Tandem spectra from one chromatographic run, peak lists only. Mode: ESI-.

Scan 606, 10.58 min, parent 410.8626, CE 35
242.9385, 999; 158.9155, 198;
242.2664, 68; 175.0995, 48;
366.4537, 46; 327.3448, 42

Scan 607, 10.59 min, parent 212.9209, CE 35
128.9843, 999; 145.1085, 45

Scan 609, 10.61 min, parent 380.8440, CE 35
296.7606, 999; 212.8812, 64;
128.9200, 59

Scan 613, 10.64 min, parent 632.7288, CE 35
548.4763, 999; 464.4513, 676;
380.7233, 362; 296.7872, 123;
463.6925, 47; 547.6226, 44

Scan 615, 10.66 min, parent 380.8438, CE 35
296.7659, 999; 212.8664, 79;
128.9833, 71

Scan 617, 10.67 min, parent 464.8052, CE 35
380.4963, 999; 296.7168, 195

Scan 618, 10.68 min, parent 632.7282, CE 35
548.3843, 999; 380.7383, 351;
463.8860, 100; 296.8774, 85;
380.0774, 58

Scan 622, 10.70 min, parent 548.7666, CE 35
464.4682, 999; 296.8660, 209;
463.7621, 136

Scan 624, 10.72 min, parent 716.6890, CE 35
548.5242, 999; 632.4175, 772;
380.6591, 301; 547.8757, 235;
631.6652, 145; 296.7872, 97;
463.8522, 79; 380.0571, 41

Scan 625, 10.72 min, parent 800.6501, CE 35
632.2626, 999; 548.5630, 705;
716.2471, 523; 464.4616, 423;
547.8947, 151; 296.9022, 57;
715.5073, 54

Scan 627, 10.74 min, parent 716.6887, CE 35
548.5740, 999; 632.5212, 739;
464.4092, 543; 547.9323, 430;
380.7175, 346; 631.8331, 266;
296.7011, 65; 380.0269, 48

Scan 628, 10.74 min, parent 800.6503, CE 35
632.4241, 999; 548.6067, 914;
716.2006, 782; 380.7222, 279;
547.9805, 275; 631.6827, 156;
296.7796, 77; 380.0580, 55;
547.3218, 49

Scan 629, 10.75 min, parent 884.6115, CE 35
716.3644, 999; 632.3419, 970;
548.6166, 932; 800.1584, 463;
464.4251, 418; 715.5741, 311;
547.8676, 195; 380.8835, 112;
799.2837, 72; 380.1579, 70

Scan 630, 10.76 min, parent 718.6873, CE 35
634.4642, 999; 550.6025, 981;
549.8715, 386; 466.4809, 334;
548.1544, 331; 380.6626, 223;
632.4838, 198; 633.4003, 182;
465.4719, 166; 298.6966, 47

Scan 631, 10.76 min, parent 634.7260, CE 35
550.3909, 999; 466.5239, 518;
382.7061, 168; 548.2525, 150;
463.7796, 88; 298.7388, 70

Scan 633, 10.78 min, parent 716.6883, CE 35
548.5664, 999; 632.3610, 698;
464.5201, 455; 380.6543, 289;
547.8796, 222; 631.6353, 86;
296.6831, 76; 463.8023, 62

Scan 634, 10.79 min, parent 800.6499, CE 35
548.4320, 999; 632.2973, 871;
716.3040, 458; 631.6176, 132;
547.8163, 99; 715.5593, 88;
463.9080, 49

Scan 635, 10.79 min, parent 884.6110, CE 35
716.2326, 999; 632.4687, 720;
548.5472, 455; 464.5065, 250;
799.6578, 205; 800.4117, 195;
547.8988, 109; 631.7075, 102;
714.9605, 45

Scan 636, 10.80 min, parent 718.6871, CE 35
634.2151, 999; 550.5427, 576;
549.8595, 321; 548.5532, 309;
466.2262, 269; 464.5372, 238;
632.4365, 112; 298.9263, 102;
380.6931, 44

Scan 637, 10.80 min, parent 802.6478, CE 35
550.4937, 999; 634.3214, 965;
718.0627, 886; 548.2562, 614;
632.3309, 261; 466.6595, 224;
466.0049, 135; 633.6826, 107;
549.6674, 86; 716.2797, 64

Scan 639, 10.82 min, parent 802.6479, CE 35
550.4460, 999; 634.4198, 985;
718.2872, 699; 548.5057, 438;
633.8072, 407; 464.4424, 290;
632.3598, 289; 717.6592, 231;
466.0178, 151; 716.4751, 124

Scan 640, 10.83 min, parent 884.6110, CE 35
716.0917, 999; 632.4490, 707;
548.5614, 512; 799.7009, 326;
464.3610, 219; 800.4699, 197;
631.7978, 177

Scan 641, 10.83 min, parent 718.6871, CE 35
550.2766, 999; 634.2991, 673;
548.3380, 512; 464.7023, 357;
466.5277, 356; 631.8641, 146;
632.5595, 109; 602.7875, 82;
551.0406, 59

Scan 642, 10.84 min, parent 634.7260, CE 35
550.5005, 999; 466.4999, 384;
548.4312, 236; 464.3889, 142

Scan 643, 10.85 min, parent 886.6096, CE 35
718.1948, 999; 634.4300, 702;
802.2490, 545; 550.5861, 526;
632.4167, 306; 548.4600, 287;
716.0452, 195; 549.9835, 140;
466.5023, 128; 464.4246, 119

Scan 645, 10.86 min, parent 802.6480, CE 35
634.4164, 999; 718.3714, 995;
550.5591, 909; 548.4359, 562;
632.3669, 400; 633.8120, 364;
464.4602, 334; 549.7686, 231;
717.5972, 195; 466.7380, 188

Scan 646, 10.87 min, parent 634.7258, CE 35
550.6505, 999; 466.4869, 415;
548.5276, 164; 382.7043, 131;
464.3943, 62; 549.6379, 59

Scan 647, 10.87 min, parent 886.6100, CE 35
802.4737, 999; 718.2812, 608;
634.4240, 434; 550.5125, 349;
632.2828, 284; 716.3651, 269;
801.7719, 255; 717.6093, 237;
548.3357, 188; 633.5634, 103

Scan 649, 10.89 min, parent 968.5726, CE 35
884.3872, 999

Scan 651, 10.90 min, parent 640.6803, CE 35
556.4977, 999; 554.5633, 72

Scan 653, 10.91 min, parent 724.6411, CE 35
640.5364, 999; 556.5868, 242;
586.7047, 200; 639.8231, 114;
588.7780, 75; 638.5137, 60

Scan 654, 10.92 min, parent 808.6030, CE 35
724.4095, 999; 640.5822, 566;
723.7619, 180; 556.5768, 149;
639.8784, 88; 722.3867, 53;
472.6535, 50; 638.2928, 46

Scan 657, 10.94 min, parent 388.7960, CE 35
304.9612, 999

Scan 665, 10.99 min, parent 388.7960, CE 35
304.9406, 999

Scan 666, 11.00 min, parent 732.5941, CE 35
648.4567, 999; 564.6553, 162;
646.6338, 50

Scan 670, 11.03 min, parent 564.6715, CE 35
480.5880, 999; 478.7729, 68

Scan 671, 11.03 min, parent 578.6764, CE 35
399.1624, 999; 355.1619, 747;
494.7797, 181; 283.0571, 159;
492.6822, 121; 236.8564, 111;
241.0109, 95; 488.7728, 65

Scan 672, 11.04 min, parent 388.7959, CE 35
304.8921, 999

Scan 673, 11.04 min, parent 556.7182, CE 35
388.6911, 999; 470.6613, 700;
418.9116, 104; 386.7092, 83;
304.9497, 67; 445.9184, 61;
473.2538, 49; 380.2936, 44

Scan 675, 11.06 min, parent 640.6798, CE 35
556.4949, 999; 554.7087, 58

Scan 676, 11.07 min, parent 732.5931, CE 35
648.5589, 999; 564.6575, 222;
647.9370, 135; 646.5506, 71

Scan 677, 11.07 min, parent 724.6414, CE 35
640.4011, 999; 556.4697, 207;
586.6794, 172; 588.6984, 99;
638.4655, 69; 472.5721, 62

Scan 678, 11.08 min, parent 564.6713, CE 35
323.0114, 999; 478.7323, 523;
396.8260, 199; 481.2560, 52

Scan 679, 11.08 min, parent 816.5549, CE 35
732.2901, 999; 648.6127, 385;
646.5281, 53; 647.9996, 53;
730.4465, 53

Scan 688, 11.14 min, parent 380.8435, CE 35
296.8827, 999; 296.2675, 211;
268.0698, 48; 128.9739, 42

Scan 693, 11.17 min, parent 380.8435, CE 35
296.7830, 999; 268.2194, 118;
270.1682, 85; 212.8176, 67;
128.9278, 64

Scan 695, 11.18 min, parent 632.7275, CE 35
548.0901, 999; 464.4607, 550;
548.8750, 489; 333.1927, 107;
470.8137, 103; 512.8757, 103;
556.3212, 76; 546.4511, 60;
296.9960, 55; 550.7840, 48

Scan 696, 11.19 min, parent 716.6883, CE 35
631.7946, 999; 632.5576, 958;
548.4498, 874; 380.6562, 245;
547.6130, 211; 463.8970, 145;
670.4265, 138; 698.5737, 128;
629.3665, 120; 546.1514, 97

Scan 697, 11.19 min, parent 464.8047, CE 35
380.1004, 999; 380.7825, 776;
378.1873, 333; 296.8484, 291

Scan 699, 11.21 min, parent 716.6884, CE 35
631.7045, 999; 632.6446, 919;
548.1036, 597; 464.5532, 552;
548.8134, 239; 380.1273, 224;
614.5980, 182; 670.4350, 138;
380.7971, 119; 572.8763, 118

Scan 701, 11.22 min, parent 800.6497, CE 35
716.3748, 999; 548.5256, 970;
632.5541, 705; 631.9064, 488;
715.6730, 459; 464.5030, 327;
547.9171, 268; 715.0698, 160;
296.8489, 108; 463.8984, 94

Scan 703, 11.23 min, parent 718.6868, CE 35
634.4274, 999; 550.7119, 134;
550.1066, 124; 551.8385, 62;
672.7704, 58; 548.8424, 56;
547.8983, 49; 552.5860, 47;
466.3458, 40

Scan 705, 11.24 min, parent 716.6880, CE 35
548.2598, 999; 632.3727, 964;
464.2878, 352; 548.9211, 204;
602.0358, 162; 550.6708, 159;
583.8196, 134; 453.2730, 129;
614.4269, 128; 572.9724, 97

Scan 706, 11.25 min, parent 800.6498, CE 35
632.4766, 999; 548.4932, 983;
716.3072, 853; 715.4184, 369;
464.6536, 280; 631.7431, 204;
463.9723, 176; 547.6753, 110;
713.4286, 102; 634.5363, 94

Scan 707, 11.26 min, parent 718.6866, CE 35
634.6570, 999; 550.6049, 396;
634.0060, 184; 586.0610, 83;
672.7709, 79; 548.4120, 61;
552.6943, 58; 676.0951, 56;
632.4312, 52; 375.8975, 41

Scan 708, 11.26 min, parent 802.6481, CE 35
634.4796, 999; 718.5760, 792;
550.4594, 626; 717.8699, 466;
548.3918, 306; 633.7413, 206;
632.3911, 171; 464.4255, 134;
466.3276, 122; 716.4771, 99

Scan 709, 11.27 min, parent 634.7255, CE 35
550.5345, 999; 466.4833, 133;
549.0792, 60

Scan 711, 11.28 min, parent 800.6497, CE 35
716.2416, 999; 632.4520, 679;
548.5194, 571; 631.6193, 144;
380.7562, 130; 715.2131, 69;
547.7952, 64; 296.7808, 62;
380.1367, 59; 634.3817, 51

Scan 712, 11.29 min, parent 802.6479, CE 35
634.4039, 999; 718.4122, 761;
550.5854, 607; 548.3461, 438;
717.6037, 376; 466.5635, 201;
632.2311, 187; 756.5742, 179;
382.4546, 117; 633.7292, 111

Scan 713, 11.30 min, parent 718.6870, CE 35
634.5071, 999; 550.5756, 428;
633.7469, 99; 553.6511, 66;
466.8489, 62; 554.4579, 55;
632.6020, 47; 672.7963, 42

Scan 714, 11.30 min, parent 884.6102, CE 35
716.2282, 999; 632.2930, 855;
548.5209, 597; 800.3572, 486;
464.5096, 349; 799.5004, 301;
631.5406, 144; 715.6144, 128;
714.7339, 90; 547.7361, 68

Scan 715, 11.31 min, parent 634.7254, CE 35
550.8748, 999; 550.1054, 371;
466.7476, 210; 464.4506, 118;
382.8250, 117; 616.3470, 100;
548.4563, 83; 380.9300, 44

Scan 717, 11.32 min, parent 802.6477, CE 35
718.4443, 999; 634.6025, 773;
550.3824, 508; 717.7155, 344;
632.5857, 257; 633.9766, 242;
548.3622, 189; 715.9139, 160;
464.5361, 139; 756.2638, 110

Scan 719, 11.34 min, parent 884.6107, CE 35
716.0703, 999; 632.3498, 625;
548.3160, 546; 800.5009, 396;
799.6466, 268; 464.5306, 179;
631.6777, 91; 838.6019, 60;
716.8339, 48; 837.9603, 43

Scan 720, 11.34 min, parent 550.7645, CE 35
466.7779, 999; 382.3946, 210;
466.1706, 103; 324.2010, 84;
323.3613, 81; 504.8065, 79;
298.7250, 51; 532.8364, 47

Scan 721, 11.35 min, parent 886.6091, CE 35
718.3837, 999; 801.8491, 877;
802.5394, 698; 634.4786, 548;
840.3917, 440; 550.6029, 425;
548.3027, 275; 717.7057, 270;
716.3423, 257; 466.1605, 206

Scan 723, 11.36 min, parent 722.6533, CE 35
676.4835, 999; 638.6275, 781;
592.7014, 270; 662.5561, 149;
554.5822, 138; 637.9305, 125;
636.9014, 103; 635.9700, 73;
470.8132, 63

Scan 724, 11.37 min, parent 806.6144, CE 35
722.3781, 999; 638.6088, 122;
637.8743, 64; 720.6169, 55;
554.3645, 51

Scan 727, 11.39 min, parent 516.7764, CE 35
337.2029, 999; 432.7725, 791;
293.1633, 400; 430.9085, 137

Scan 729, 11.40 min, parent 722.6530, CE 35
676.3566, 999; 638.6625, 919;
592.5052, 101; 637.9397, 83;
636.3400, 56; 554.4728, 54;
655.9318, 47; 524.7393, 43

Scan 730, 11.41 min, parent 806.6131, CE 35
722.3651, 999; 638.3622, 416;
720.6297, 123; 760.4861, 61;
552.7650, 55

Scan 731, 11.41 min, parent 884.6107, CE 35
716.3276, 999; 548.2506, 685;
632.5803, 674; 800.2473, 618;
631.8511, 307; 799.4156, 184;
715.7266, 168; 715.0363, 119;
838.4169, 105

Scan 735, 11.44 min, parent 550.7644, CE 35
466.8718, 999; 466.1765, 520;
382.7412, 445; 382.1345, 141;
464.4360, 130

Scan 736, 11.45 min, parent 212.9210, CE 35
128.9242, 999

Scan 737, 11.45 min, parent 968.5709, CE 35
714.3996, 999; 884.2544, 501

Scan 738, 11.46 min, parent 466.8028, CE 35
382.6985, 999; 380.6747, 199;
298.7885, 186

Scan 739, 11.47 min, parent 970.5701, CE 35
886.4532, 999; 801.7353, 288

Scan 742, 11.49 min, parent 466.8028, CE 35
298.8295, 999; 380.4619, 900;
318.9910, 92; 448.7367, 65

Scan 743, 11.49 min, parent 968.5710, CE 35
923.7595, 999

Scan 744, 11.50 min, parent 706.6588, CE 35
538.2331, 999; 622.3909, 956;
454.4225, 332; 595.0989, 78;
674.6873, 72; 370.7261, 58

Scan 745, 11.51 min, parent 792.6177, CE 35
708.3197, 999; 624.6299, 969;
540.5170, 631; 718.1678, 316;
538.4919, 247; 456.7319, 239;
622.4747, 207; 623.6038, 93;
774.8397, 79

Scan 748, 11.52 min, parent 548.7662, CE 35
464.4698, 999; 296.7605, 217;
463.7963, 171; 379.9817, 73

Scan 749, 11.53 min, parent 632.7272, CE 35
548.3500, 999; 380.7862, 382;
464.2355, 300; 586.4389, 155;
379.6840, 74; 504.5354, 71;
296.7966, 40

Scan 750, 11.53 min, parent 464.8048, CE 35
296.7955, 999; 381.1172, 65;
378.4594, 44

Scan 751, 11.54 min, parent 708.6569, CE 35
624.5410, 999; 540.2075, 797;
538.5546, 426; 456.5186, 321;
623.8656, 195; 622.4819, 179;
634.7029, 109; 466.5134, 46

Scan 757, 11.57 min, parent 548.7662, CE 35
464.6931, 999; 380.3166, 464;
464.0655, 394; 296.8975, 186;
378.2343, 145; 381.0290, 127;
463.3825, 125; 502.9857, 51

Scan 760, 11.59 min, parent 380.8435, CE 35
296.7358, 999; 170.0366, 199;
364.0952, 161; 362.9773, 47;
311.9931, 45

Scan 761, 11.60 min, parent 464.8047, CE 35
296.8688, 999; 381.1911, 910;
212.8542, 231; 378.7614, 173;
321.7869, 161; 179.9745, 102;
313.1000, 96; 332.2991, 43

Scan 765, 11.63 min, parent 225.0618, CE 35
178.9869, 999

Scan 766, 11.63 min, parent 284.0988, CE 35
182.2068, 999; 269.1049, 616;
104.0434, 604; 265.9334, 322;
132.1422, 208; 268.1604, 202;
194.1445, 176; 240.0196, 54

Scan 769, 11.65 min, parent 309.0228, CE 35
264.9620, 999; 233.1587, 467;
272.8841, 455; 115.0975, 361;
291.0798, 340; 234.9811, 255;
225.0606, 227; 281.0920, 223;
179.8947, 207

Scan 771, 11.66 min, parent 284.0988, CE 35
182.1173, 999; 104.0141, 840;
266.1357, 559; 131.9530, 290;
247.9651, 285; 245.8844, 285;
269.1074, 266; 200.2096, 256;
210.9948, 199; 178.8217, 135

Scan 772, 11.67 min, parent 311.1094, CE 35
237.1225, 999; 179.0992, 565;
293.3114, 461; 131.0825, 416;
224.9417, 203; 295.2633, 114;
170.0183, 101; 253.0091, 73;
208.9945, 59

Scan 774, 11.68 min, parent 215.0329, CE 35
131.0239, 999; 152.9212, 367;
140.0081, 229

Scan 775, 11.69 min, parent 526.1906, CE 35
355.1215, 999; 337.0647, 242;
393.8011, 229; 451.9309, 179;
378.0474, 178; 356.0576, 174;
379.7863, 156; 489.9594, 149;
342.1066, 93; 175.0309, 87

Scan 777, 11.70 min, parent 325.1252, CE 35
192.9384, 999; 265.0575, 494;
131.0541, 79; 308.1266, 66;
145.0326, 60; 247.0910, 50

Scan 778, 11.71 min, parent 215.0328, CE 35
153.0265, 999; 139.9834, 872;
131.0319, 820; 78.9335, 114;
171.0126, 47; 141.0194, 45

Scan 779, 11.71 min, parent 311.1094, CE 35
237.0341, 999; 283.1989, 213;
294.1237, 211; 293.0827, 165;
161.1026, 137; 296.2114, 137;
268.1199, 123; 267.1011, 118;
179.0735, 57; 162.9563, 52

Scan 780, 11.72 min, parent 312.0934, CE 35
183.1141, 999; 238.1385, 658;
239.9052, 612; 224.9419, 337;
162.2092, 311; 284.8419, 290;
293.2874, 290; 236.1733, 176

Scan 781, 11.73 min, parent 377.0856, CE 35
341.1817, 999

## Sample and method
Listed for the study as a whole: Petroselinum crispum, blank sample
Instrument: LTQ-FT (Thermo Fisher Scientific)
This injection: tissue: shoot; organism: Petroselinum crispum; treatment: greenhouse grown, 34S labeled; cultivar: Paramount
Dataset: LC-MS analysis of parsley
Repository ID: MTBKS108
